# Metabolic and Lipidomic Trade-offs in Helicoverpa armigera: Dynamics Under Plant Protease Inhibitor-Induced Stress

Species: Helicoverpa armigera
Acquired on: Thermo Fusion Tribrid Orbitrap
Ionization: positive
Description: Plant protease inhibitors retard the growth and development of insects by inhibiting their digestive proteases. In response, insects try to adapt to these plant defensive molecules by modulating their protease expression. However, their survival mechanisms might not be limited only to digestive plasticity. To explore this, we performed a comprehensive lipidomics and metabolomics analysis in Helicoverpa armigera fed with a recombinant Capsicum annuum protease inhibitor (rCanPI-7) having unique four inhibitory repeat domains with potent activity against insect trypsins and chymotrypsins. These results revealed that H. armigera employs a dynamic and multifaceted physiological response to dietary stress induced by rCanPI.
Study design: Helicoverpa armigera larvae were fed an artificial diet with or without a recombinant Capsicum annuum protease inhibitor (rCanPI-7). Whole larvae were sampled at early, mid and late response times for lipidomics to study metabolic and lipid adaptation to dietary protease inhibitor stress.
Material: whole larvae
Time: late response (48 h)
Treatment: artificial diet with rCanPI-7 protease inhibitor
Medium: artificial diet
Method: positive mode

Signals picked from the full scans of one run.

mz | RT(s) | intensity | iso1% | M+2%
354.3003 | 341 | 6.9e4 | - | -
265.2525 | 341 | 5.6e4 | - | -
295.2632 | 343 | 8.1e5 | 22 | -
263.2370 | 343 | 5.3e5 | 23 | -
281.2475 | 343 | 2.4e5 | 17 | -
515.3734 | 343 | 1.9e5 | 31 | -
386.3266 | 343 | 1.1e5 | - | -
369.2789 | 343 | 1.0e5 | - | -
394.3317 | 343 | 9.6e4 | - | -
341.2476 | 343 | 8.3e4 | - | -
437.3593 | 343 | 5.8e4 | - | -
455.3713 | 343 | 5.1e4 | - | -
301.2164 | 343 | 5.0e4 | - | -
287.2006 | 343 | 4.9e4 | - | -
560.4314 | 344 | 1.1e6 | 38 | 8
553.3294 | 344 | 4.4e5 | 35 | 7
225.1486 | 344 | 3.8e5 | 16 | -
425.3416 | 344 | 3.0e5 | 36 | -
419.3311 | 344 | 2.2e5 | 32 | -
546.4157 | 344 | 1.3e5 | 30 | -
355.2633 | 344 | 1.3e5 | 27 | -
554.4418 | 344 | 1.1e5 | 43 | -
409.3467 | 344 | 1.0e5 | 33 | -
343.2632 | 344 | 7.6e4 | - | -
327.2319 | 344 | 7.2e4 | - | -
289.2163 | 344 | 5.9e4 | - | -
627.3254 | 344 | 5.7e4 | - | -
329.2476 | 344 | 4.8e4 | - | -
315.2319 | 344 | 4.1e4 | - | -
373.3102 | 346 | 2.4e5 | 30 | -
231.2108 | 346 | 1.2e5 | - | -
357.2789 | 346 | 1.1e5 | - | -
411.3260 | 346 | 9.3e4 | - | -
303.2319 | 346 | 8.4e4 | - | -
497.3629 | 346 | 8.2e4 | 48 | -
445.3678 | 346 | 7.4e4 | - | -
532.3764 | 346 | 7.4e4 | - | -
680.5097 | 346 | 5.8e4 | - | -
275.2006 | 346 | 5.7e4 | - | -
472.3791 | 346 | 4.9e4 | - | -
391.3359 | 346 | 4.2e4 | - | -
559.3374 | 348 | 2.7e5 | 43 | -
467.2795 | 348 | 1.7e5 | 38 | -
319.1904 | 348 | 1.5e5 | - | -
538.3857 | 348 | 1.1e5 | - | -
834.5840 | 348 | 8.7e4 | 59 | -
353.3414 | 348 | 7.0e4 | - | -
491.3846 | 348 | 5.4e4 | - | -
543.3324 | 348 | 5.3e4 | - | -
1123.9257 | 348 | 4.1e4 | - | -
640.4789 | 350 | 2.1e5 | - | -
421.2540 | 350 | 1.7e5 | - | -
723.5532 | 350 | 1.3e5 | 43 | -
489.2615 | 350 | 9.3e4 | - | -
807.5583 | 350 | 5.2e4 | - | -
688.4063 | 350 | 5.0e4 | - | -
1197.6362 | 350 | 4.8e4 | - | -
559.4110 | 352 | 2.8e5 | 38 | -
395.2558 | 352 | 9.2e4 | - | -
745.5345 | 352 | 8.8e4 | 46 | -
770.4977 | 352 | 6.8e4 | - | -
835.5301 | 352 | 6.6e4 | - | -
611.4286 | 352 | 6.5e4 | - | -
1195.6501 | 352 | 6.0e4 | - | -
645.4347 | 352 | 5.9e4 | - | -
1123.5913 | 352 | 5.2e4 | - | -
784.5481 | 352 | 4.7e4 | - | -
547.3588 | 352 | 4.3e4 | - | -
629.4392 | 353 | 4.5e5 | 38 | -
523.3997 | 353 | 1.7e5 | - | -
441.2527 | 353 | 1.2e5 | - | -
589.4467 | 353 | 1.1e5 | 39 | -
1037.7427 | 353 | 1.0e5 | 61 | -
523.3462 | 353 | 8.5e4 | - | -
441.3893 | 353 | 7.0e4 | - | -
476.4101 | 353 | 6.7e4 | - | -
1023.7633 | 355 | 5.4e5 | 68 | 23
257.2263 | 355 | 5.2e5 | 19 | -
337.2889 | 355 | 4.9e5 | 30 | 36
395.3673 | 355 | 3.9e5 | 32 | -
393.3515 | 355 | 3.3e5 | 34 | -
255.2107 | 355 | 3.2e5 | 26 | -
447.2694 | 355 | 2.8e5 | 17 | -
411.3623 | 355 | 2.8e5 | 26 | -
365.3203 | 355 | 2.7e5 | 29 | -
297.2576 | 355 | 2.6e5 | 20 | -
323.2733 | 355 | 2.6e5 | 26 | -
299.2369 | 355 | 2.4e5 | 17 | -
559.4472 | 355 | 2.4e5 | 26 | 19
353.3202 | 355 | 2.2e5 | 27 | -
313.2525 | 355 | 2.1e5 | 27 | -
281.2263 | 355 | 2.0e5 | 31 | -
301.2525 | 355 | 2.0e5 | - | -
379.3359 | 355 | 1.8e5 | 36 | -
308.2948 | 355 | 1.8e5 | 19 | -
349.2889 | 355 | 1.8e5 | - | -
367.3571 | 355 | 1.7e5 | 30 | -
327.2682 | 355 | 1.7e5 | 21 | -
229.1951 | 355 | 1.6e5 | - | -
275.2369 | 355 | 1.6e5 | - | -
1184.9777 | 355 | 1.6e5 | 24 | -
343.2995 | 355 | 1.4e5 | - | -
672.5263 | 355 | 1.4e5 | - | -
339.3045 | 355 | 1.3e5 | 32 | -
329.2838 | 355 | 1.3e5 | - | -
259.2056 | 355 | 1.3e5 | - | -
285.2213 | 355 | 1.2e5 | - | -
259.2420 | 355 | 1.2e5 | - | -
243.2107 | 355 | 1.2e5 | - | -
363.3048 | 355 | 1.0e5 | - | -
656.4987 | 355 | 1.0e5 | - | -
664.4577 | 355 | 9.5e4 | - | -
253.1950 | 355 | 9.4e4 | - | -
245.2264 | 355 | 9.0e4 | - | -
641.4825 | 355 | 8.7e4 | - | -
359.2945 | 355 | 8.6e4 | - | -
241.1951 | 355 | 8.5e4 | - | -
285.2576 | 355 | 8.5e4 | - | -
353.2837 | 355 | 8.4e4 | - | -
385.3676 | 355 | 8.4e4 | - | -
458.3997 | 355 | 7.9e4 | - | -
381.3514 | 355 | 7.8e4 | - | -
271.2057 | 355 | 7.5e4 | - | -
299.2732 | 355 | 7.4e4 | - | -
806.5546 | 355 | 7.0e4 | - | -
302.2558 | 355 | 6.9e4 | - | -
606.4726 | 355 | 6.7e4 | - | -
1196.3192 | 355 | 6.6e4 | - | -
850.5212 | 355 | 6.5e4 | 52 | -
359.3308 | 355 | 5.9e4 | - | -
291.2318 | 355 | 5.8e4 | - | -
381.3152 | 355 | 5.5e4 | - | -
500.4104 | 355 | 5.5e4 | - | -
638.4631 | 355 | 5.4e4 | - | -
347.3156 | 355 | 5.1e4 | - | -
874.7868 | 355 | 4.5e4 | - | -
278.2195 | 355 | 4.4e4 | - | -
790.5242 | 355 | 4.2e4 | - | -
282.2791 | 355 | 4.1e4 | - | -
345.2787 | 355 | 4.1e4 | - | -
466.3293 | 357 | 6.2e5 | 26 | -
325.2889 | 357 | 6.2e5 | 23 | -
625.4873 | 357 | 4.2e5 | 13 | -
465.3729 | 357 | 4.1e5 | 33 | -
341.2838 | 357 | 4.0e5 | 25 | -
355.2995 | 357 | 3.8e5 | 27 | -
271.2420 | 357 | 3.7e5 | 20 | -
283.2420 | 357 | 3.5e5 | 21 | -
269.2263 | 357 | 3.3e5 | 22 | -
423.3453 | 357 | 3.0e5 | 26 | -
341.3202 | 357 | 2.3e5 | 37 | -
591.3636 | 357 | 2.3e5 | 39 | -
327.3046 | 357 | 2.2e5 | 26 | -
295.2420 | 357 | 2.2e5 | 30 | -
367.2995 | 357 | 2.1e5 | 35 | -
311.2732 | 357 | 2.0e5 | - | -
532.4362 | 357 | 1.9e5 | 37 | -
309.2576 | 357 | 1.9e5 | 21 | -
287.2369 | 357 | 1.8e5 | 19 | -
267.2107 | 357 | 1.6e5 | - | -
628.5000 | 357 | 1.4e5 | - | -
1185.6457 | 357 | 1.2e5 | - | -
417.3087 | 357 | 1.2e5 | - | -
395.3266 | 357 | 1.1e5 | - | -
633.4711 | 357 | 1.1e5 | 46 | -
227.1794 | 357 | 1.1e5 | - | -
1195.9848 | 357 | 9.3e4 | - | -
423.3840 | 357 | 9.2e4 | - | -
261.2213 | 357 | 9.1e4 | - | -
335.2733 | 357 | 9.0e4 | - | -
716.5525 | 357 | 8.9e4 | - | -
441.3547 | 357 | 8.9e4 | - | -
315.2681 | 357 | 8.9e4 | - | -
313.2887 | 357 | 7.9e4 | - | -
350.2922 | 357 | 7.3e4 | - | -
1189.6405 | 357 | 7.3e4 | 294 | -
1184.3092 | 357 | 7.1e4 | - | -
455.1696 | 357 | 7.1e4 | - | -
544.3381 | 357 | 7.0e4 | - | -
289.2526 | 357 | 5.9e4 | - | -
510.2938 | 357 | 5.7e4 | - | -
405.3673 | 357 | 5.4e4 | - | -
367.3359 | 357 | 5.3e4 | - | -
523.1577 | 357 | 5.2e4 | - | -
599.3803 | 357 | 4.9e4 | - | -
581.3349 | 357 | 4.4e4 | - | -
527.3368 | 359 | 3.5e5 | 38 | -
534.4161 | 359 | 1.3e5 | - | -
1185.3117 | 359 | 1.2e5 | - | -
549.3189 | 359 | 1.1e5 | 45 | -
488.3112 | 359 | 1.0e5 | - | -
560.4425 | 359 | 9.5e4 | 46 | -
615.3867 | 359 | 6.6e4 | - | -
298.2740 | 359 | 6.6e4 | - | -
542.3219 | 359 | 6.4e4 | - | -
383.3308 | 359 | 6.2e4 | - | -
550.3127 | 359 | 5.6e4 | - | -
539.3706 | 359 | 4.7e4 | - | -
1197.9711 | 359 | 4.3e4 | - | -
544.3635 | 361 | 5.8e5 | 35 | 7
